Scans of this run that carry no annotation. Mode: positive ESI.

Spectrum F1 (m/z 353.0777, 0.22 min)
m/e|Relative intensity %
110.070|5.2
137.995|5.2
147.044|5.4
173.989|5.2
175.119|7.6
195.960|5.2
196.060|6.0
200.034|8.2
204.942|5.6
206.036|5.6
211.008|6.0
216.022|5.4
218.040|5.8
227.950|5.4
229.011|5.2
236.038|5.6
250.955|5.6
251.037|5.4
259.022|6.7
263.034|5.8
265.019|8.0
267.052|11.0
267.997|8.2
272.061|5.2
292.980|5.2
293.113|6.0
294.118|5.2
304.019|5.2
306.016|5.2
307.053|6.0
308.073|7.8
308.965|6.5
315.093|7.6
334.017|5.2
351.213|7.8
353.079|100.0

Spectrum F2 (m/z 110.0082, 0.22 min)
m/e|Relative intensity %
93.042|100.0
110.007|79.6

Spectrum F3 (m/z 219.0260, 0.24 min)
m/e|Relative intensity %
98.986|5.4
110.979|6.8
117.985|5.1
129.976|6.5
138.007|7.9
142.998|5.4
143.998|6.2
145.980|5.7
146.021|6.5
152.997|7.9
154.081|6.5
159.014|5.1
162.016|7.9
167.032|5.1
170.982|6.8
172.057|5.1
173.036|5.4
176.042|12.5
177.058|5.7
177.998|5.1
182.048|6.0
188.030|7.6
191.035|5.7
192.050|8.4
194.058|6.2
198.028|5.4
198.980|6.2
200.021|9.8
206.025|7.0
208.010|6.2
209.049|6.8
210.039|12.5
215.170|5.1
217.021|5.1
219.026|100.0

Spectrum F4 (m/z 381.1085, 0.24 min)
m/e|Relative intensity %
113.987|4.8
141.050|4.8
155.068|4.8
181.960|9.2
188.087|5.0
190.030|4.8
196.005|5.2
198.082|8.4
203.051|77.6
204.055|6.0
232.017|5.2
233.062|5.0
236.041|8.0
247.910|6.8
250.018|5.0
251.066|5.4
261.052|5.4
263.064|9.2
264.043|8.2
273.950|5.0
277.038|5.2
277.078|5.2
282.040|5.2
282.980|6.2
306.096|5.0
308.057|5.6
311.093|5.4
319.093|7.8
319.148|7.2
320.049|5.0
320.116|8.6
322.094|13.6
324.056|11.0
336.973|7.0
357.271|5.2
381.106|100.0

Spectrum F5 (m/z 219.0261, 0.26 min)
m/e|Relative intensity %
97.027|6.2
105.029|4.6
106.050|4.6
107.052|6.2
114.091|6.2
125.985|4.8
130.056|5.9
137.067|5.3
140.033|4.8
147.111|5.7
156.012|4.8
158.057|4.6
161.030|11.9
166.003|5.1
172.143|4.4
173.041|4.8
174.966|4.6
174.992|5.1
175.071|5.5
176.038|4.8
177.061|4.8
182.042|4.8
190.060|4.4
194.061|4.4
199.073|4.8
202.042|5.9
207.067|5.1
209.057|4.4
211.057|4.4
212.107|4.8
217.027|5.3
217.083|9.3
217.108|4.6
217.131|5.1
217.153|4.6
219.027|100.0

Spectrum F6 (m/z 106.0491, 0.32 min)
m/e|Relative intensity %
86.059|3.7
88.056|5.4
104.072|3.6
104.107|48.9
106.049|100.0

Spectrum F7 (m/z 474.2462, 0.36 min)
m/e|Relative intensity %
98.974|5.2
102.055|4.2
105.034|9.4
110.969|4.6
113.071|4.6
116.068|5.0
119.046|4.6
130.049|15.3
130.069|4.2
130.098|4.8
132.101|100.0
133.103|11.7
135.973|5.0
145.055|4.6
159.071|5.2
163.075|37.7
164.077|5.0
168.064|5.2
173.127|4.4
174.987|4.4
177.089|4.8
179.026|4.4
182.067|5.0
192.993|4.6
193.051|5.2
222.033|4.6
232.920|4.4
315.053|10.3
321.064|5.2
327.145|4.8
333.069|4.4
337.105|6.5
366.072|4.4
412.152|5.9
417.968|4.6
423.245|4.4

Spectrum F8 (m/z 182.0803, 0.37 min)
m/e|Relative intensity %
91.053|32.7
92.058|3.9
95.049|11.6
96.935|4.5
102.090|4.1
103.053|4.9
109.063|6.9
110.068|4.1
110.973|4.5
111.084|3.9
119.048|49.1
120.053|4.9
123.043|45.2
124.047|3.9
128.038|4.5
130.051|6.7
134.024|4.3
134.068|5.3
136.042|4.9
136.075|100.0
137.055|5.1
137.078|7.1
138.063|4.1
140.001|4.7
141.957|4.5
147.043|10.3
148.047|6.9
149.025|4.1
149.056|4.3
156.022|4.5
164.067|4.1
165.054|89.9
166.057|17.7
179.058|4.1
180.101|6.7
182.080|91.9

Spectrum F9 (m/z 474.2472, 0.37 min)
m/e|Relative intensity %
105.031|16.9
116.045|7.2
130.062|7.5
131.055|7.5
132.101|100.0
133.103|10.5
134.106|13.0
135.116|6.3
141.092|7.5
149.061|6.0
163.073|34.0
164.072|6.3
180.960|7.8
197.047|6.3
212.988|6.0
230.005|7.2
232.090|7.5
246.025|6.0
251.040|6.3
259.938|6.6
269.101|6.9
296.071|6.0
311.037|8.7
315.041|7.8
325.112|10.5
326.114|6.6
327.127|6.9
343.086|7.8
343.155|7.5
346.010|9.3
346.102|8.1
348.061|6.6
410.153|7.2
414.189|8.7
468.713|6.3
472.716|7.2

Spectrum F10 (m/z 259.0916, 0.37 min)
m/e|Relative intensity %
95.983|2.8
116.073|2.8
121.041|2.8
122.078|3.2
127.037|6.8
128.989|2.7
129.064|2.7
130.049|100.0
130.148|2.9
131.053|12.9
132.053|2.5
132.100|69.7
137.055|2.9
138.107|3.1
139.113|2.7
167.064|2.7
172.059|2.7
173.162|3.5
183.135|2.9
199.064|2.7
201.030|2.8
222.069|3.4
225.126|2.8
225.151|3.5
239.145|3.4
241.078|3.5
241.108|3.8
241.138|2.8
242.093|3.1
243.056|2.8
243.131|4.4
244.121|2.7
256.141|3.1
257.061|2.7
257.122|2.9
257.246|11.7

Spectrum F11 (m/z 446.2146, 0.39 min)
m/e|Relative intensity %
105.033|9.3
128.985|9.3
130.044|7.7
132.101|100.0
134.046|9.7
134.104|8.5
139.069|8.9
147.075|8.5
149.059|15.8
150.029|7.7
150.066|8.9
152.063|10.9
163.071|13.0
180.017|8.5
182.078|17.0
183.989|9.7
184.975|7.7
204.023|9.3
207.010|8.9
207.213|10.5
233.084|9.3
235.028|8.9
236.044|7.7
257.967|8.1
267.080|8.5
267.154|7.7
273.003|8.9
275.004|9.7
282.141|9.3
293.024|8.5
301.984|7.7
317.062|8.5
357.992|8.5
378.021|8.9
442.189|11.7
444.207|7.7

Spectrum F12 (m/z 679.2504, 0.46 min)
m/e|Relative intensity %
104.065|5.9
165.080|5.9
186.148|5.3
215.085|8.1
294.066|5.3
328.092|6.7
337.103|71.1
337.154|5.9
337.202|6.4
338.107|14.0
339.112|7.0
354.195|5.6
365.135|100.0
366.139|47.3
367.144|5.3
368.138|6.2
378.052|5.6
391.943|5.3
439.122|6.7
441.842|5.9
445.200|7.0
548.031|6.2
548.092|5.3
561.998|6.2
566.031|5.6
576.933|6.2
664.108|5.3

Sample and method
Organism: Homo sapiens
Instrument: maXis
Material: skin swab
Project: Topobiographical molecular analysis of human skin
